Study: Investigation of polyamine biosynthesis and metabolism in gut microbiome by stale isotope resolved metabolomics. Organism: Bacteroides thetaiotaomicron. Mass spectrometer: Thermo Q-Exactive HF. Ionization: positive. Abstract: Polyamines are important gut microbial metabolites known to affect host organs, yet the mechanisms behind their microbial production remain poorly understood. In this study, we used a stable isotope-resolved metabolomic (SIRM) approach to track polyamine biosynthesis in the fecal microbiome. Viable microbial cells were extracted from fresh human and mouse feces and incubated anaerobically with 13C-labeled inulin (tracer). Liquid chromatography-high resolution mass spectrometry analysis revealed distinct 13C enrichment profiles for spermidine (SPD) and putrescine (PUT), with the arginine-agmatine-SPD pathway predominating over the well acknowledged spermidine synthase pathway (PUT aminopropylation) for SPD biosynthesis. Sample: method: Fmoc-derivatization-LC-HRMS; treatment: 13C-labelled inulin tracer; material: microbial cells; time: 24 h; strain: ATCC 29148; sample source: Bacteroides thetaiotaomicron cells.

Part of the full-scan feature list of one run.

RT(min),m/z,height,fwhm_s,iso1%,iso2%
8.58,120.0239,1.6e6,11,-,-
8.58,420.1700,1.2e6,4,56,-
8.58,391.2844,9.4e5,9,-,-
8.59,508.2445,7.3e6,12,33,7
8.59,673.2124,2.0e6,4,48,-
8.59,687.2016,1.3e6,5,55,-
8.59,615.1804,1.2e6,5,45,-
8.59,103.5080,8.8e5,4,-,-
8.59,455.6628,8.2e5,2,-,-
8.59,547.1887,7.3e5,2,78,-
8.60,344.1046,3.6e6,5,37,-
8.60,619.2017,3.4e6,5,44,-
8.60,512.6704,3.2e6,4,72,-
8.60,530.2263,2.3e6,8,23,-
8.60,102.5095,9.2e5,18,-,-
8.61,468.6707,1.5e6,5,58,-
8.61,534.2598,1.0e6,8,-,-
8.61,655.4505,7.9e5,5,-,-
8.62,476.6595,5.9e6,5,53,-
8.62,588.7358,1.2e6,7,100,-
8.62,579.2813,1.0e6,8,-,-
8.62,94.0456,9.9e5,9,-,-
8.62,210.0631,8.5e5,19,-,-
8.63,247.0867,3.3e6,10,-,-
8.63,102.0343,3.0e6,9,-,-
8.63,111.0395,2.8e6,9,-,-
8.63,473.2187,1.9e6,9,33,-
8.63,344.3524,1.4e6,8,-,-
8.63,681.2354,1.3e6,4,92,-
8.63,417.1125,1.2e6,6,-,-
8.63,163.0390,1.1e6,59,-,-
8.63,441.0789,1.1e6,6,-,-
8.63,439.1867,1.0e6,12,-,-
8.63,172.1696,1.0e6,7,-,-
8.63,309.0967,9.5e5,5,-,-
8.63,639.2809,9.0e5,9,-,-
8.64,116.0638,1.3e6,11,-,-
8.64,610.7304,1.2e6,9,104,-
8.64,354.9360,1.1e6,10,71,-
8.64,653.4436,8.8e5,5,-,-
8.65,739.1808,1.2e6,13,59,-
8.66,206.5571,6.0e6,21,-,-
8.66,197.5518,3.1e6,7,-,-
8.66,394.0960,1.5e6,11,-,-
8.67,398.1178,3.0e6,26,26,-
8.67,376.3135,2.1e6,16,-,-
8.67,116.0656,2.1e6,5,-,-
8.67,484.1869,1.6e6,8,-,-
8.67,213.1388,1.4e6,9,-,-
8.67,552.2703,1.1e6,8,-,-
8.67,651.4366,9.6e5,7,-,-
8.67,158.0393,9.4e5,14,-,-
8.68,118.0866,7.5e6,18,-,-
8.68,116.0753,2.4e6,12,-,-
8.68,179.2221,1.4e6,8,-,-
8.68,338.4930,1.0e6,6,-,-
8.68,179.2513,9.4e5,6,-,-
8.68,372.1214,8.9e5,10,-,-
8.69,117.0680,1.8e6,9,-,-
8.69,600.2704,1.5e6,8,-,-
8.69,179.1003,1.5e6,8,-,-
8.69,161.0577,1.4e6,11,-,-
8.69,188.5468,1.3e6,25,-,-
8.69,731.1932,1.3e6,17,-,-
8.69,358.6163,8.4e5,5,-,-
8.69,179.0664,7.8e5,12,-,-
8.70,675.2700,3.2e6,6,-,-
8.70,518.6913,1.7e6,9,-,-
8.70,411.1912,1.7e6,10,-,-
8.70,358.1285,1.6e6,17,-,-
8.70,178.3935,1.5e6,7,-,-
8.70,336.3447,1.5e6,6,-,-
8.70,719.2338,1.4e6,13,47,-
8.70,446.2075,1.4e6,11,-,-
8.70,376.8153,1.3e6,19,-,-
8.70,621.4260,1.1e6,5,-,-
8.70,77.2484,8.2e5,11,-,-
8.70,669.2593,7.8e5,4,-,-
8.71,383.1964,6.5e6,12,23,-
8.71,355.1654,5.9e6,12,25,-
8.71,343.1553,2.4e6,12,-,-
8.71,332.1283,2.0e6,9,-,-
8.71,339.9468,1.4e6,7,-,-
8.71,686.2545,8.9e5,7,-,-
8.71,543.2321,8.1e5,9,-,-
8.72,142.0500,5.3e6,11,-,-
8.72,635.4419,5.0e6,9,-,-
8.72,179.0971,3.9e6,8,-,-
8.72,271.1119,3.6e6,9,30,-
8.72,696.2467,2.7e6,10,54,-
8.72,637.4482,2.4e6,9,44,42
8.72,532.1939,1.4e6,9,-,-
8.72,374.1562,1.2e6,8,-,-
8.72,77.1925,1.2e6,11,-,-
8.72,425.2072,1.2e6,12,-,-
8.72,475.1714,1.1e6,5,-,-
8.72,863.1347,9.9e5,12,-,-
8.72,284.3313,9.6e5,11,-,-
8.72,198.0537,8.0e5,11,-,-
8.72,531.6782,7.9e5,8,-,-
8.73,179.0783,4.6e6,12,-,-
8.73,259.0900,2.9e6,9,-,-
8.73,737.1834,2.2e6,9,33,-
8.73,84.5333,2.2e6,12,-,-
8.73,292.1333,1.9e6,8,-,-
8.73,84.5350,1.7e6,12,-,-
8.73,701.7619,1.6e6,2,-,-
8.73,676.2730,1.5e6,7,-,-
8.73,77.1368,1.4e6,12,-,-
8.73,121.0876,1.3e6,10,-,-
8.73,165.0773,1.1e6,11,-,-
8.73,706.2226,1.0e6,12,133,-
8.73,77.1939,9.6e5,12,-,-
8.73,191.0855,8.9e5,12,-,-
8.73,77.1381,8.7e5,14,-,-
8.73,77.4712,8.7e5,10,-,-
8.73,173.0922,8.6e5,8,-,-
8.73,177.0700,8.3e5,9,-,-
8.73,154.0499,7.8e5,8,-,-
8.73,77.4723,7.5e5,7,-,-
8.73,398.9597,7.3e5,10,-,-
8.74,729.1892,6.7e6,14,49,-
8.74,300.3173,6.0e6,10,26,28
8.74,179.1046,7.3e5,4,-,-
8.75,129.1024,4.7e6,9,-,-
8.75,116.0761,2.7e6,6,-,-
8.75,636.4451,2.6e6,8,-,-
8.75,160.0683,2.3e6,12,-,-
8.75,84.0814,1.6e6,7,-,-
8.75,527.6746,1.3e6,12,-,-
8.75,426.1129,1.2e6,13,-,-
8.75,741.1801,7.6e5,17,-,-
8.75,179.1013,7.5e5,6,-,-
8.76,692.2965,3.9e6,12,-,-
8.76,718.2129,9.5e5,10,-,-
8.76,304.3308,8.5e5,5,-,-
8.76,700.7590,1.7e6,7,81,-
8.76,686.7558,8.9e5,12,-,-
8.77,373.1521,4.6e6,9,-,-
8.77,364.1446,2.2e6,6,31,-
8.77,219.0682,9.9e5,15,-,-
8.77,389.1264,8.7e5,6,-,-
8.78,542.2289,2.6e6,9,-,-
8.78,304.8700,2.0e6,11,-,-
8.78,727.2483,9.0e5,7,-,-
8.78,726.3475,7.8e5,8,-,-
8.78,237.0872,7.7e5,4,-,-
8.79,415.2116,3.5e6,8,26,-
8.79,517.6895,3.3e6,15,67,-
8.79,459.1551,2.7e6,11,30,-
8.79,491.1486,2.0e6,18,-,-
8.79,469.1797,2.0e6,8,40,-
8.79,693.2997,1.9e6,12,-,-
8.79,384.2274,1.9e6,9,-,-
8.79,116.0658,1.6e6,2,-,-
8.79,312.1592,1.1e6,15,-,-
8.79,441.0790,8.9e5,20,-,-
8.79,358.6171,8.1e5,5,-,-
8.80,185.1286,7.4e6,10,-,-
8.80,532.6954,1.2e6,9,-,-
8.80,475.1710,7.5e5,4,-,-
8.80,406.2094,7.4e5,6,-,-
8.81,419.1732,2.1e6,9,37,-
8.81,699.3386,1.8e6,10,55,-
8.82,196.0758,7.3e6,9,16,-
8.82,207.0588,1.3e6,19,-,-
8.82,477.2017,8.6e5,11,-,-
8.82,326.1387,7.5e5,7,-,-
8.83,209.5616,4.4e6,27,-,-
8.83,358.1155,3.0e6,20,-,-
8.83,104.0710,1.4e6,9,-,-
8.83,159.1493,1.3e6,9,-,-
8.83,688.2427,1.1e6,7,56,-
8.84,116.0661,1.0e6,5,-,-
8.85,351.1124,1.4e6,8,51,-
8.86,286.5727,2.7e6,8,39,-
8.86,519.6775,1.9e6,8,51,-
8.86,186.1319,7.5e5,8,-,-
8.87,201.0710,4.1e6,26,33,-
8.87,217.0460,3.6e6,29,-,-
8.87,421.1339,3.2e6,25,26,14
8.87,229.5731,2.9e6,15,-,-
8.87,217.5475,1.8e6,12,28,-
8.87,455.1384,1.5e6,7,62,-
8.87,417.1122,1.3e6,21,-,-
8.87,188.5519,1.1e6,4,-,-
8.87,688.7443,1.1e6,6,-,-
8.87,182.0813,1.1e6,9,-,-
8.87,179.5468,1.0e6,8,-,-
8.87,212.0650,9.8e5,7,-,-
8.87,220.0614,7.9e5,9,-,-
8.87,203.0597,7.4e5,4,-,-
8.88,459.1890,2.6e6,8,33,-
8.88,445.1759,1.3e6,11,37,-
8.88,688.3360,1.3e6,5,46,-
8.88,371.2809,1.1e6,18,-,-
8.88,295.5782,8.6e5,9,-,-
8.88,278.5840,7.5e5,5,-,-
8.89,205.5380,2.0e6,22,-,-
8.89,177.0442,1.6e6,8,23,-
8.89,406.1198,8.0e5,4,-,-
8.90,392.0581,2.3e6,28,-,-
8.90,575.2121,1.0e6,6,-,-
8.90,463.2058,9.3e5,13,-,-
8.90,271.1805,8.4e5,7,-,-
8.91,168.0389,1.0e6,8,-,-
8.91,88.0237,9.8e5,30,-,-
8.92,406.6466,1.0e6,8,55,-
8.92,169.0466,9.4e5,33,-,-
8.93,619.2013,7.3e5,11,-,-
8.94,381.1812,1.7e6,10,30,-
8.94,460.2234,8.5e5,11,-,-
8.94,575.7138,7.3e5,8,52,-
8.95,476.1439,7.5e6,7,48,-
8.95,468.1555,1.1e6,7,66,-
8.95,286.5863,8.3e5,8,-,-
8.95,369.1812,7.5e5,11,-,-
8.96,234.5675,8.9e5,4,-,-
8.97,462.2023,2.6e6,11,-,-
8.97,154.5221,1.2e6,8,-,-
8.97,304.8718,1.2e6,2,-,-
8.97,88.0235,1.2e6,3,-,-
8.97,277.5943,1.1e6,6,53,-
8.97,595.1751,7.3e5,5,72,-
8.98,426.6097,3.5e6,6,49,-
8.98,223.0592,2.4e6,7,38,-
8.98,214.0540,1.9e6,6,34,-
8.98,146.5360,1.9e6,8,-,-
8.98,433.0846,1.5e6,18,-,-
8.98,236.5648,1.2e6,10,-,-
8.98,178.5573,1.2e6,10,-,-
8.98,427.1259,1.1e6,10,-,-
8.99,453.2386,6.2e6,10,34,-
8.99,189.0395,4.2e6,8,8,-
8.99,158.0440,3.5e6,9,20,-
8.99,167.0857,1.9e6,9,16,-
8.99,314.3056,1.0e6,10,33,-
8.99,540.1677,9.6e5,7,78,-
8.99,222.0405,8.2e5,8,-,-
8.99,399.2451,7.7e5,9,-,-
9.00,155.5413,4.8e6,9,20,-
9.00,446.4206,2.7e6,8,-,-
9.00,733.6204,2.0e6,8,46,16
9.00,391.2845,1.8e6,9,22,-
9.00,102.0135,1.0e6,29,-,-
9.00,194.0729,7.9e5,10,-,-
9.01,367.1179,1.9e6,8,30,-
9.01,166.0778,1.6e6,10,19,-
9.01,243.5726,8.9e5,5,-,-
9.01,187.5626,7.6e5,9,-,-
9.02,309.3265,4.1e6,10,-,-
9.02,158.0030,3.2e6,32,-,-
9.02,166.0302,1.4e6,11,-,-
9.02,455.2453,1.3e6,8,43,-
9.02,159.0605,1.2e6,10,-,-
9.02,315.1017,1.0e6,8,51,-
9.03,398.2417,3.9e6,8,-,-
9.03,314.3418,3.4e6,10,24,-
9.03,130.0081,1.3e6,30,-,-
9.03,76.0400,1.0e6,8,-,-
9.03,414.2155,8.1e5,10,-,-
9.04,228.1203,1.4e6,8,33,-
9.04,176.0546,1.3e6,11,-,-
9.04,711.2374,1.1e6,5,84,-
9.05,548.2759,4.8e6,10,37,-
9.05,421.3179,1.8e6,8,28,-
9.05,493.1377,1.3e6,7,56,-
9.05,422.3500,9.4e5,10,-,-
9.06,111.0395,3.2e6,13,-,-
9.06,113.9640,2.9e6,17,-,-
9.06,542.6719,2.1e6,8,70,-
9.06,570.2579,1.1e6,8,31,-
9.06,728.7328,8.9e5,6,34,-
9.06,310.3303,8.4e5,9,-,-
9.06,103.5080,7.8e5,7,-,-
9.07,455.3522,1.0e6,11,35,-
9.07,195.1381,7.7e5,10,-,-
9.07,733.2158,7.6e5,8,47,-
9.07,303.0785,7.4e5,8,-,-
9.08,374.6078,2.4e6,9,-,-
9.09,728.2316,8.7e5,6,62,-
9.10,457.3678,5.4e6,11,32,6
9.10,483.1917,2.7e6,10,28,-
9.10,302.5770,2.1e6,9,-,-
9.10,88.0237,1.2e6,10,-,-
9.10,512.3948,1.0e6,8,-,-
9.11,374.1062,4.4e6,9,13,-
9.11,214.5457,3.9e6,10,29,-
9.11,426.3215,3.2e6,10,48,-
9.11,223.5510,1.6e6,9,29,-
9.11,747.2038,7.6e5,10,-,-
9.12,133.0319,6.4e6,8,7,7
9.12,194.0483,3.7e6,9,11,-
9.12,394.1086,3.1e6,8,23,-
9.12,421.3465,2.4e6,10,-,-
9.12,426.0457,2.3e6,9,27,-
9.12,559.6659,2.2e6,7,69,-
9.12,414.0952,2.1e6,9,26,13
9.12,104.0533,2.0e6,8,-,-
9.12,213.5265,1.6e6,10,35,-
9.12,452.1167,1.4e6,10,-,-
9.12,176.0377,1.2e6,8,-,-
9.12,849.4177,9.8e5,6,56,-
9.12,305.1133,9.5e5,8,-,-
9.12,199.5493,9.3e5,8,-,-
9.12,270.3156,9.0e5,10,-,-
9.12,389.1530,7.9e5,8,-,-
9.13,391.0999,3.8e6,6,55,-
9.13,211.0572,2.0e6,10,34,-
9.13,340.3211,2.0e6,10,-,-
9.13,328.1367,1.5e6,9,25,-
9.13,146.0449,1.1e6,8,-,-
9.13,343.3313,8.8e5,8,-,-
9.13,418.3892,7.4e5,10,-,-
9.14,102.0343,5.5e6,8,-,-
9.14,111.0395,4.9e6,7,-,-
9.14,143.0397,4.6e6,29,-,-
9.14,110.0204,2.9e6,19,-,-
9.14,154.9903,2.8e6,25,-,-
9.14,342.3278,2.1e6,9,-,-
9.14,202.0520,1.7e6,10,35,-
9.14,235.0590,1.6e6,7,19,-
9.14,119.0858,1.6e6,3,-,-
9.14,576.6594,1.2e6,6,106,-
9.14,111.0206,9.3e5,22,-,-
9.14,205.5409,9.0e5,6,-,-
9.14,122.5474,8.8e5,4,-,-
9.15,325.0878,1.0e6,9,54,-
9.15,341.3245,8.6e5,9,-,-
9.16,344.3345,1.3e6,8,-,-
9.16,434.0494,1.1e6,16,-,-
9.16,88.0237,1.1e6,4,-,-
9.17,203.0526,1.3e6,8,-,-
9.17,419.3137,1.1e6,10,-,-
9.17,581.2198,1.0e6,5,86,-
9.17,564.2264,8.2e5,7,104,-
9.18,412.6426,2.3e6,6,46,-
9.18,395.6483,1.3e6,5,40,-
9.18,84.9603,9.4e5,31,-,-
9.19,752.3653,7.5e6,14,50,-
9.20,395.6602,2.7e6,8,47,-
9.21,98.5125,6.5e6,34,-,-
9.21,376.2953,5.2e6,11,44,-
9.21,119.0858,4.4e6,9,13,-
9.21,372.3474,2.6e6,12,24,-
9.21,256.6014,2.4e6,7,28,-
9.21,602.7624,1.1e6,6,58,-
9.21,227.0829,1.0e6,7,-,-
9.21,88.0237,9.8e5,3,-,-
9.21,346.6302,9.1e5,5,53,-
9.21,235.0690,7.8e5,6,-,-
9.22,431.1603,4.3e6,13,24,-
9.22,135.0806,2.9e6,10,13,-
9.22,247.5962,2.8e6,7,37,-
9.22,236.0882,2.4e6,7,33,-
9.22,531.2744,1.5e6,5,29,-
9.22,102.5096,1.2e6,28,-,-
9.22,375.1135,9.4e5,7,58,-
9.22,180.5546,8.7e5,27,-,-
9.22,846.4423,7.8e5,6,60,-
9.23,281.1384,3.1e6,13,18,-
9.23,110.0203,3.1e6,30,-,-
9.23,484.4362,2.7e6,9,30,-
9.23,396.6559,1.9e6,5,60,-
9.23,279.2320,1.7e6,8,24,-
9.23,434.1850,1.6e6,5,48,-
9.23,245.0936,1.4e6,7,-,-
9.23,295.1177,1.2e6,12,-,-
9.23,107.0859,8.9e5,12,-,-
9.23,218.0539,8.2e5,6,-,-
9.24,358.1198,9.8e5,6,52,-
9.25,219.0729,4.8e6,7,38,-
9.25,210.0677,3.8e6,6,30,-
9.25,202.0789,7.8e5,5,-,-
9.25,359.1279,7.6e5,4,71,-
9.25,230.5810,7.5e5,6,-,-
9.26,851.3966,9.6e5,8,64,-
9.26,440.1621,9.5e5,4,-,-
9.26,100.0333,9.2e5,24,-,-
9.26,401.6258,7.6e5,2,-,-
9.27,340.1546,3.6e6,7,28,-
9.27,162.0762,2.3e6,7,-,-
9.27,297.2425,1.1e6,14,-,-
9.27,207.5650,9.6e5,7,-,-
9.27,241.0459,9.5e5,5,-,-
9.27,91.0281,7.4e5,21,-,-
9.28,417.2168,5.6e6,12,-,-
9.28,374.3630,3.0e6,14,28,-
9.28,352.1544,2.5e6,11,30,-
9.28,402.6331,1.7e6,4,64,-
9.28,386.3630,1.7e6,10,-,-
9.28,397.2012,1.5e6,14,-,-
9.28,416.3736,1.0e6,9,-,-
9.28,440.6637,9.9e5,3,-,-
9.29,369.1302,2.2e6,6,56,-
9.29,446.1385,1.6e6,4,66,-
9.29,608.7390,1.2e6,6,69,-
9.29,253.5730,1.2e6,6,-,-
9.29,406.6592,1.1e6,4,54,-
9.29,619.7383,9.1e5,3,-,-
